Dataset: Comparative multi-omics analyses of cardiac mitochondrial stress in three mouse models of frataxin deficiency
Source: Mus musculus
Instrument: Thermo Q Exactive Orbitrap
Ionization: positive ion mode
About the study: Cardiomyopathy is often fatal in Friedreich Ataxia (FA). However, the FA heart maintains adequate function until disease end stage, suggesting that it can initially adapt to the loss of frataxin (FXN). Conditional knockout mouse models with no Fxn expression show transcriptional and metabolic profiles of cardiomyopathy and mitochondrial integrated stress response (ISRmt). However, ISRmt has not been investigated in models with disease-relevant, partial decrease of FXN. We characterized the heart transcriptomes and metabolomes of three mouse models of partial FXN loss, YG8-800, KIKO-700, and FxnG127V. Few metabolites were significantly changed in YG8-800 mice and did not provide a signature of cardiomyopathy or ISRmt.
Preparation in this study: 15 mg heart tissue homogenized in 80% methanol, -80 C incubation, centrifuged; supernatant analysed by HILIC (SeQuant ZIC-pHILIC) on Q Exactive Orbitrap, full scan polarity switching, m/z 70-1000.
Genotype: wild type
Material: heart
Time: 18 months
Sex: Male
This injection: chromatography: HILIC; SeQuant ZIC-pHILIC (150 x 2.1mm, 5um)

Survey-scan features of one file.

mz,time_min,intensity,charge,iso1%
666.132,11.12,5.5e6,1,25
695.134,11.12,4.6e6,1,25
260.135,11.12,7.1e5,-,-
148.080,11.14,4.2e5,-,-
106.050,11.16,1.6e6,-,-
348.048,11.16,7.7e5,-,-
251.070,11.18,3.7e5,-,-
136.062,11.20,4.8e6,1,7
83.060,11.20,4.3e6,-,-
531.137,11.20,3.4e6,1,17
288.075,11.20,1.2e6,1,10
184.073,11.22,9.5e7,1,5
147.077,11.24,5.8e6,-,-
270.064,11.24,8.9e5,1,8
379.128,11.24,8.2e5,1,15
367.139,11.24,7.8e5,1,12
655.154,11.28,1.0e6,1,26
262.051,11.31,1.1e6,-,-
102.128,11.31,8.1e5,-,-
491.157,11.31,6.3e5,1,17
308.091,11.33,6.8e7,1,11
245.113,11.33,2.5e6,1,10
233.059,11.33,3.6e5,1,11
136.097,11.35,4.5e5,1,8
615.175,11.37,1.4e6,1,23
179.049,11.37,5.3e5,1,7
308.077,11.37,4.0e5,-,-
118.086,11.39,2.0e6,-,-
104.071,11.39,9.9e5,-,-
326.108,11.39,5.8e5,1,11
637.158,11.41,3.8e5,1,37
81.045,11.43,9.6e5,-,-
156.077,11.45,2.7e6,-,-
346.047,11.45,5.0e5,1,14
330.073,11.47,6.2e6,1,11
268.104,11.49,8.0e5,1,11
148.054,11.51,2.2e6,-,-
171.149,11.51,2.0e6,-,-
148.065,11.51,1.3e6,1,13
148.051,11.51,4.7e5,-,-
102.055,11.53,4.1e6,1,4
84.044,11.53,2.8e6,1,4
295.114,11.53,9.3e5,1,12
194.085,11.53,4.6e5,1,23
148.060,11.55,2.8e8,1,6
130.050,11.55,3.5e7,1,5
171.076,11.55,4.1e6,1,8
149.058,11.55,1.1e6,-,-
317.083,11.55,6.5e5,1,19
306.093,11.55,4.4e5,-,-
212.095,11.57,6.7e6,1,8
333.060,11.57,8.9e5,1,13
666.132,11.57,8.4e5,1,26
192.024,11.57,6.7e5,-,-
391.284,11.57,4.6e5,-,-
288.075,11.59,1.0e6,1,10
171.113,11.59,6.4e5,1,9
435.128,11.59,5.6e5,1,17
480.114,11.59,4.8e5,1,18
114.091,11.61,1.1e6,-,-
137.071,11.61,9.6e5,-,-
768.123,11.63,1.1e6,1,28
274.069,11.63,4.5e5,-,-
231.098,11.69,2.3e6,-,-
162.076,11.69,1.1e6,1,8
489.115,11.71,4.0e6,1,16
511.097,11.73,6.2e5,1,17
134.045,11.77,2.1e7,1,4
88.039,11.77,1.4e6,1,4
116.034,11.77,1.4e6,1,4
157.061,11.77,5.0e5,-,-
276.119,11.79,9.4e5,1,11
305.029,11.79,6.8e5,1,9
178.009,11.81,6.4e5,-,-
234.077,11.83,4.3e5,1,9
249.064,11.88,7.0e5,1,9
527.159,11.88,4.1e5,1,20
206.152,11.92,7.7e5,2,19
118.086,11.94,2.4e6,-,-
233.150,11.94,1.5e6,1,9
137.071,11.94,1.2e6,-,-
310.113,11.98,8.9e5,1,13
384.115,12.00,1.5e6,1,14
202.071,12.02,8.1e5,1,9
262.103,12.02,4.2e5,1,11
214.048,12.07,5.8e5,1,5
242.079,12.07,5.2e5,1,9
142.027,12.09,7.0e6,1,2
345.035,12.09,3.3e6,1,7
140.011,12.09,3.0e6,1,2
195.003,12.09,2.3e6,1,4
314.040,12.09,1.5e6,1,5
98.984,12.09,1.4e6,-,-
190.048,12.09,1.2e6,1,3
367.017,12.09,6.1e5,1,9
283.045,12.09,4.8e5,-,-
173.021,12.11,1.7e7,1,3
171.149,12.11,1.7e6,-,-
560.079,12.15,1.3e6,1,16
83.060,12.23,2.5e6,-,-
325.043,12.27,9.3e5,1,10
212.043,12.30,1.1e7,1,4
257.090,12.32,2.5e6,1,8
305.047,12.32,1.7e6,1,6
639.073,12.32,3.7e5,1,16
428.037,12.38,1.0e7,1,11
450.019,12.38,5.6e5,-,-
83.060,12.42,2.6e6,-,-
241.049,12.42,1.2e6,1,8
245.042,12.42,8.0e5,1,7
608.089,12.44,9.1e5,1,19
447.068,12.51,1.1e6,1,13
83.060,12.57,2.6e6,-,-
204.087,12.57,2.4e6,1,9
349.054,12.57,2.3e6,1,11
137.046,12.57,1.0e6,1,7
186.076,12.57,6.9e5,1,9
242.642,12.59,7.4e5,2,27
138.055,12.59,5.8e5,1,10
487.117,12.59,4.7e5,1,19
205.118,12.61,1.4e6,1,8
324.059,12.61,7.5e5,1,10
191.066,12.61,3.7e5,1,7
83.060,12.65,2.4e6,-,-
416.860,12.69,3.8e5,-,-
109.029,12.76,6.2e5,-,-
243.027,12.84,2.4e6,1,6
283.019,12.84,2.4e6,1,7
171.149,12.84,1.8e6,-,-
175.144,12.84,5.6e5,-,-
291.130,12.84,4.0e5,1,12
278.064,12.86,9.0e5,1,5
261.037,12.90,2.7e6,1,6
83.060,12.97,2.2e6,-,-
132.077,12.99,5.6e6,-,-
132.077,13.14,5.1e6,-,-
118.086,13.16,2.2e6,-,-
122.081,13.19,3.6e6,-,-
301.152,13.21,3.8e5,1,9
114.091,13.25,1.1e6,-,-
203.150,13.27,2.1e6,-,-
386.047,13.27,3.6e5,1,10
132.077,13.33,4.7e6,-,-
364.065,13.33,2.6e6,1,10
118.086,13.33,2.3e6,-,-
584.089,13.35,5.2e5,1,16
278.064,13.42,3.2e6,1,7
261.037,13.42,2.6e6,1,7
283.019,13.42,1.7e6,1,7
225.016,13.42,1.7e6,1,7
243.027,13.42,1.6e6,1,7
521.067,13.42,1.1e6,1,15
127.039,13.42,1.1e6,1,6
543.049,13.42,4.8e5,1,16
207.005,13.42,4.6e5,1,7
132.077,13.46,4.3e6,-,-
369.250,13.55,3.6e5,1,21
179.129,13.70,1.1e6,2,18
171.149,13.74,1.6e6,-,-
114.091,13.74,1.1e6,-,-
357.250,13.79,4.1e6,1,19
189.160,13.83,1.2e7,1,10
83.060,13.83,2.5e6,-,-
112.087,13.83,6.8e5,1,6
613.160,13.85,6.5e6,1,25
635.142,13.85,7.8e5,1,25
114.066,13.96,4.1e6,-,-
83.060,13.98,2.2e6,-,-
667.084,14.20,1.2e6,1,21
171.149,14.29,1.6e6,-,-
191.139,14.29,1.2e6,1,9
291.082,14.31,4.9e5,1,11
136.062,14.38,2.6e6,-,-
368.041,14.53,2.3e6,1,9
171.149,14.55,1.6e6,-,-
390.023,14.55,4.8e5,1,8
338.031,14.57,1.3e6,1,8
118.086,14.60,1.9e6,-,-
136.062,14.82,2.6e6,-,-
161.129,14.82,1.1e6,1,7
122.081,14.84,2.8e6,-,-
181.029,14.84,1.2e6,-,-
118.086,14.91,2.4e6,1,6
181.029,15.04,1.3e6,-,-
130.159,15.04,8.3e5,-,-
74.096,15.04,5.8e5,-,-
246.181,15.10,6.9e6,1,11
114.091,15.15,1.1e6,-,-
136.062,15.30,2.4e6,-,-
102.128,15.30,1.1e6,-,-
464.082,15.35,8.1e5,1,16
114.066,15.64,3.5e6,-,-
136.062,15.64,2.5e6,-,-
122.081,15.64,2.5e6,-,-
147.113,15.79,1.2e7,1,7
130.086,15.79,2.5e6,1,6
171.149,15.79,1.5e6,-,-
122.081,15.90,2.4e6,-,-
118.086,15.90,2.2e6,-,-
136.062,16.01,2.4e6,-,-
